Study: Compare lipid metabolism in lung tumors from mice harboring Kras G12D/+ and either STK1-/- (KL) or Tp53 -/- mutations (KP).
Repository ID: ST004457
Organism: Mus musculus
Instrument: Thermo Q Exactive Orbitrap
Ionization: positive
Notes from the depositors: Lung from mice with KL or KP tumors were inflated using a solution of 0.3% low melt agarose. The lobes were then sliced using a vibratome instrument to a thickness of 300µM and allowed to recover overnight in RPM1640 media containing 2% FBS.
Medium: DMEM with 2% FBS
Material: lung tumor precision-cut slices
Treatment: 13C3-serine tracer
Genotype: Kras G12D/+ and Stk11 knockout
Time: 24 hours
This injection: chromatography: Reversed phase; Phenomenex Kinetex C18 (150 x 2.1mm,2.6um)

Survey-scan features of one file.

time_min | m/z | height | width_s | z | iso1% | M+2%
12.01 | 738.540 | 2.0e6 | 4 | - | - | -
12.01 | 1484.059 | 1.9e6 | 5 | - | - | -
12.01 | 906.790 | 1.9e6 | 10 | 1 | 47 | -
12.01 | 700.528 | 1.6e6 | 5 | - | - | -
12.01 | 625.519 | 1.6e6 | 4 | - | - | -
12.01 | 823.748 | 1.3e6 | 9 | 1 | 69 | -
12.01 | 1414.026 | 1.2e6 | 3 | - | - | -
12.01 | 868.642 | 1.2e6 | 4 | - | - | -
12.01 | 839.554 | 9.7e5 | 3 | - | - | -
12.01 | 627.535 | 9.7e5 | 5 | - | - | -
12.01 | 860.607 | 8.3e5 | 5 | - | - | -
12.02 | 858.600 | 5.2e6 | 5 | - | - | -
12.02 | 704.522 | 4.8e6 | 5 | - | - | -
12.02 | 1462.123 | 4.6e6 | 4 | 1 | 80 | -
12.02 | 900.801 | 4.1e6 | 6 | 1 | 57 | -
12.02 | 903.811 | 3.2e6 | 7 | 1 | 56 | -
12.02 | 1409.115 | 2.5e6 | 4 | 1 | 127 | -
12.02 | 1432.112 | 2.3e6 | 3 | 1 | 111 | -
12.02 | 1508.061 | 1.9e6 | 6 | 1 | 88 | -
12.02 | 1532.062 | 1.7e6 | 6 | 1 | 81 | 83
12.02 | 815.991 | 1.5e6 | 3 | - | - | -
12.02 | 928.832 | 1.5e6 | 5 | - | - | -
12.02 | 750.543 | 1.3e6 | 4 | 1 | 70 | -
12.02 | 778.538 | 1.3e6 | 5 | - | - | -
12.02 | 626.522 | 1.2e6 | 3 | - | - | -
12.02 | 812.616 | 1.0e6 | 3 | - | - | -
12.02 | 721.612 | 1.0e6 | 4 | - | - | -
12.02 | 512.197 | 7.2e5 | 3 | - | - | -
12.03 | 1522.123 | 2.5e6 | 4 | 1 | 108 | -
12.03 | 754.536 | 2.3e6 | 8 | 1 | 49 | -
12.03 | 1536.137 | 2.1e6 | 2 | 1 | 52 | -
12.03 | 1392.078 | 1.9e6 | 2 | 1 | 93 | -
12.03 | 840.574 | 1.8e6 | 7 | 1 | 63 | -
12.03 | 920.770 | 1.8e6 | 6 | - | - | -
12.03 | 780.590 | 1.6e6 | 3 | - | - | -
12.03 | 788.520 | 1.3e6 | 3 | - | - | -
12.03 | 846.754 | 1.0e6 | 5 | - | - | -
12.04 | 1574.153 | 5.0e6 | 3 | 1 | 75 | 42
12.04 | 740.555 | 3.3e6 | 3 | - | - | -
12.04 | 704.559 | 3.2e6 | 4 | 1 | 57 | -
12.04 | 1572.140 | 2.0e6 | 2 | - | - | -
12.04 | 601.519 | 1.8e6 | 3 | - | - | -
12.04 | 657.235 | 1.7e6 | 3 | - | - | -
12.04 | 774.543 | 1.5e6 | 3 | - | - | -
12.04 | 1440.042 | 1.3e6 | 5 | 1 | 117 | -
12.04 | 533.492 | 1.2e6 | 4 | - | - | -
12.04 | 577.519 | 1.2e6 | 7 | - | - | -
12.04 | 1416.041 | 1.2e6 | 4 | - | - | -
12.04 | 1508.142 | 6.5e6 | 4 | 1 | 99 | 51
12.04 | 1458.089 | 4.0e6 | 5 | 1 | 83 | 79
12.04 | 768.591 | 3.1e6 | 8 | 1 | 42 | -
12.04 | 1549.144 | 2.9e6 | 2 | 1 | 63 | -
12.04 | 1580.150 | 1.2e6 | 4 | - | - | -
12.04 | 1435.090 | 1.2e6 | 2 | - | - | -
12.04 | 1335.851 | 7.8e5 | 2 | - | - | -
12.05 | 1476.096 | 6.5e6 | 3 | 1 | 75 | -
12.05 | 1426.119 | 5.0e6 | 6 | 1 | 70 | 37
12.05 | 1440.100 | 4.2e6 | 4 | 1 | 117 | 45
12.05 | 706.574 | 2.6e6 | 3 | - | - | -
12.05 | 1450.081 | 1.5e6 | 8 | 1 | 84 | -
12.06 | 1480.131 | 8.5e6 | 5 | 1 | 89 | 47
12.06 | 1465.171 | 4.2e6 | 3 | 1 | 115 | 65
12.06 | 1532.107 | 7.3e5 | 3 | - | - | -
12.10 | 540.526 | 1.3e6 | 10 | - | - | -
12.12 | 768.579 | 6.8e6 | 5 | - | - | -
12.12 | 1411.089 | 2.3e6 | 6 | 1 | 51 | -
12.14 | 1506.148 | 4.0e6 | 4 | 1 | 78 | -
12.14 | 1496.049 | 2.9e6 | 4 | 1 | 92 | -
12.15 | 676.528 | 3.5e6 | 8 | - | - | -
12.16 | 704.558 | 7.3e6 | 5 | 1 | 46 | -
12.16 | 1426.084 | 5.2e6 | 4 | 1 | 78 | 38
12.16 | 1438.119 | 3.3e6 | 4 | 1 | 63 | -
12.16 | 1489.102 | 1.0e6 | 3 | - | - | -
12.17 | 794.624 | 4.2e6 | 4 | 1 | 51 | -
12.17 | 1490.097 | 2.7e6 | 4 | 1 | 114 | -
12.17 | 1442.102 | 1.9e6 | 4 | - | - | -
12.17 | 817.593 | 1.7e6 | 7 | - | - | -
12.17 | 551.503 | 1.3e6 | 5 | - | - | -
12.17 | 530.478 | 1.1e6 | 5 | - | - | -
12.17 | 1534.158 | 2.6e6 | 4 | - | - | -
12.17 | 1550.152 | 2.5e6 | 6 | 1 | 102 | -
12.17 | 754.537 | 2.4e6 | 4 | 1 | 60 | -
12.17 | 730.538 | 1.8e6 | 4 | - | - | -
12.17 | 1558.157 | 1.3e6 | 3 | - | - | -
12.17 | 1506.088 | 1.3e6 | 7 | 1 | 101 | -
12.18 | 948.783 | 3.7e6 | 5 | - | - | -
12.18 | 583.508 | 3.4e6 | 6 | 1 | 48 | -
12.18 | 1498.060 | 2.9e6 | 7 | - | - | -
12.18 | 945.774 | 1.9e6 | 13 | 1 | 54 | -
12.18 | 1416.042 | 1.6e6 | 4 | 1 | 121 | -
12.18 | 677.532 | 1.2e6 | 11 | - | - | -
12.19 | 746.509 | 3.2e6 | 4 | - | - | -
12.19 | 816.589 | 2.7e6 | 5 | - | - | -
12.19 | 1456.075 | 1.7e6 | 4 | 1 | 87 | -
12.20 | 1536.172 | 8.3e6 | 4 | 1 | 81 | 37
12.20 | 1434.090 | 5.3e6 | 6 | 1 | 108 | 56
12.20 | 757.622 | 4.3e6 | 7 | 1 | 66 | -
12.20 | 1440.137 | 3.3e6 | 6 | 1 | 127 | 62
12.20 | 1560.171 | 2.9e6 | 4 | 1 | 100 | -
12.20 | 1566.146 | 2.0e6 | 11 | - | - | -
12.20 | 721.557 | 2.0e6 | 5 | - | - | -
12.21 | 1512.172 | 4.5e6 | 4 | 1 | 56 | -
12.21 | 1466.154 | 2.4e6 | 6 | 1 | 111 | -
12.21 | 1499.065 | 2.4e6 | 5 | - | - | -
12.21 | 731.542 | 1.2e6 | 4 | - | - | -
12.21 | 704.577 | 1.2e6 | 12 | - | - | -
12.21 | 722.511 | 7.7e5 | 3 | - | - | -
12.22 | 1424.048 | 4.8e6 | 5 | 1 | 117 | 71
12.22 | 947.780 | 4.5e6 | 15 | - | - | -
12.22 | 571.579 | 2.8e6 | 5 | 1 | 21 | -
12.23 | 553.568 | 2.4e6 | 6 | 1 | 46 | -
12.23 | 1567.149 | 2.0e6 | 12 | - | - | -
12.24 | 717.527 | 1.4e6 | 21 | - | - | -
12.24 | 1418.055 | 1.4e6 | 10 | 1 | 107 | -
12.25 | 1493.135 | 4.6e6 | 8 | - | - | -
12.25 | 1534.120 | 3.5e6 | 6 | 1 | 89 | -
12.25 | 1446.080 | 3.1e6 | 3 | - | - | -
12.25 | 1500.079 | 2.1e6 | 5 | - | - | -
12.25 | 822.600 | 1.9e6 | 12 | - | - | -
12.26 | 1578.183 | 3.2e6 | 6 | - | - | -
12.26 | 1427.066 | 2.4e6 | 6 | - | - | -
12.26 | 1429.081 | 1.6e6 | 2 | - | - | -
12.26 | 1437.107 | 1.3e6 | 10 | - | - | -
12.26 | 716.625 | 1.2e6 | 7 | - | - | -
12.27 | 1442.059 | 4.2e6 | 6 | 1 | 94 | -
12.27 | 585.524 | 2.8e6 | 7 | 1 | 60 | -
12.28 | 1476.078 | 5.6e6 | 6 | 1 | 82 | -
12.28 | 1436.067 | 1.8e6 | 3 | - | - | -
12.28 | 561.524 | 1.0e6 | 5 | - | - | -
12.29 | 1579.187 | 3.0e6 | 6 | - | - | -
12.29 | 1428.076 | 2.4e6 | 4 | - | - | -
12.29 | 730.574 | 2.2e6 | 7 | - | - | -
12.29 | 609.524 | 1.7e6 | 6 | - | - | -
12.29 | 875.771 | 1.4e6 | 8 | - | - | -
12.29 | 1420.072 | 1.4e6 | 5 | 1 | 70 | -
12.29 | 539.467 | 7.8e5 | 3 | - | - | -
12.30 | 1452.103 | 4.0e6 | 5 | 1 | 78 | 49
12.30 | 1468.075 | 3.5e6 | 4 | 1 | 68 | 53
12.30 | 1501.085 | 2.5e6 | 5 | - | - | -
12.30 | 522.524 | 1.3e6 | 5 | - | - | -
12.30 | 1466.059 | 1.1e6 | 3 | 1 | 107 | -
12.30 | 780.554 | 1.1e6 | 8 | 1 | 78 | -
12.30 | 1516.172 | 9.9e5 | 5 | - | - | -
12.30 | 722.512 | 7.6e5 | 7 | - | - | -
12.31 | 556.493 | 6.7e6 | 6 | 1 | 34 | 11
12.31 | 577.519 | 3.9e6 | 6 | 1 | 39 | -
12.31 | 715.622 | 2.5e6 | 6 | - | - | -
12.31 | 904.815 | 1.6e6 | 22 | - | - | -
12.31 | 1498.120 | 1.4e6 | 4 | 1 | 115 | -
12.31 | 1472.102 | 1.3e6 | 7 | 1 | 100 | -
12.31 | 730.539 | 1.2e6 | 7 | - | - | -
12.31 | 524.531 | 1.1e6 | 5 | - | - | -
12.31 | 1507.092 | 8.6e5 | 3 | - | - | -
12.31 | 1482.147 | 7.5e6 | 6 | 1 | 79 | 41
12.31 | 1513.136 | 4.9e6 | 8 | 1 | 52 | -
12.31 | 772.524 | 1.4e6 | 5 | 1 | 69 | -
12.31 | 1563.206 | 1.4e6 | 5 | 1 | 103 | -
12.31 | 1132.773 | 1.4e6 | 4 | - | - | -
12.31 | 870.658 | 1.3e6 | 4 | - | - | -
12.31 | 704.523 | 1.1e6 | 7 | - | - | -
12.31 | 731.578 | 1.0e6 | 7 | - | - | -
12.31 | 545.456 | 8.6e5 | 4 | - | - | -
12.31 | 690.506 | 8.5e5 | 6 | - | - | -
12.32 | 1582.176 | 2.6e6 | 5 | 1 | 124 | 53
12.32 | 1558.121 | 2.4e6 | 5 | 1 | 87 | -
12.32 | 690.543 | 2.4e6 | 7 | 1 | 44 | -
12.32 | 580.493 | 1.9e6 | 4 | - | - | -
12.32 | 1584.136 | 1.6e6 | 3 | 1 | 110 | -
12.32 | 1602.188 | 1.4e6 | 5 | 1 | 126 | -
12.32 | 949.787 | 1.0e6 | 8 | - | - | -
12.32 | 902.808 | 8.6e5 | 11 | - | - | -
12.33 | 807.573 | 6.0e6 | 16 | - | - | -
12.33 | 870.754 | 5.3e6 | 9 | 1 | 66 | -
12.33 | 733.595 | 4.6e6 | 6 | - | - | -
12.33 | 1628.201 | 2.3e6 | 4 | 1 | 91 | -
12.33 | 688.527 | 2.1e6 | 6 | 1 | 61 | -
12.33 | 1581.203 | 2.1e6 | 8 | - | - | -
12.33 | 840.574 | 1.0e6 | 4 | - | - | -
12.34 | 1552.127 | 7.2e6 | 4 | 1 | 69 | -
12.34 | 740.522 | 4.4e6 | 10 | 1 | 52 | -
12.34 | 714.619 | 4.3e6 | 14 | - | - | -
12.34 | 1668.193 | 3.9e6 | 4 | 1 | 81 | 62
12.34 | 874.767 | 3.9e6 | 10 | - | - | -
12.34 | 798.600 | 3.3e6 | 4 | 1 | 51 | -
12.34 | 1561.143 | 2.4e6 | 7 | - | - | -
12.34 | 827.780 | 2.0e6 | 8 | 1 | 68 | -
12.34 | 804.591 | 1.9e6 | 4 | - | - | -
12.34 | 1549.187 | 1.7e6 | 10 | - | - | -
12.34 | 1537.192 | 1.7e6 | 5 | 1 | 121 | 43
12.34 | 611.540 | 1.2e6 | 5 | - | - | -
12.34 | 765.525 | 1.2e6 | 10 | - | - | -
12.34 | 812.543 | 9.5e5 | 3 | - | - | -
12.35 | 1544.102 | 3.2e6 | 3 | 1 | 62 | -
12.35 | 1538.149 | 2.3e6 | 7 | 1 | 79 | -
12.35 | 1541.133 | 2.3e6 | 4 | - | - | -
12.35 | 613.483 | 2.2e6 | 4 | - | - | -
12.35 | 721.558 | 1.3e6 | 6 | - | - | -
12.35 | 1471.092 | 1.3e6 | 5 | - | - | -
12.35 | 861.668 | 1.2e6 | 6 | - | - | -
12.35 | 1617.165 | 9.5e5 | 3 | - | - | -
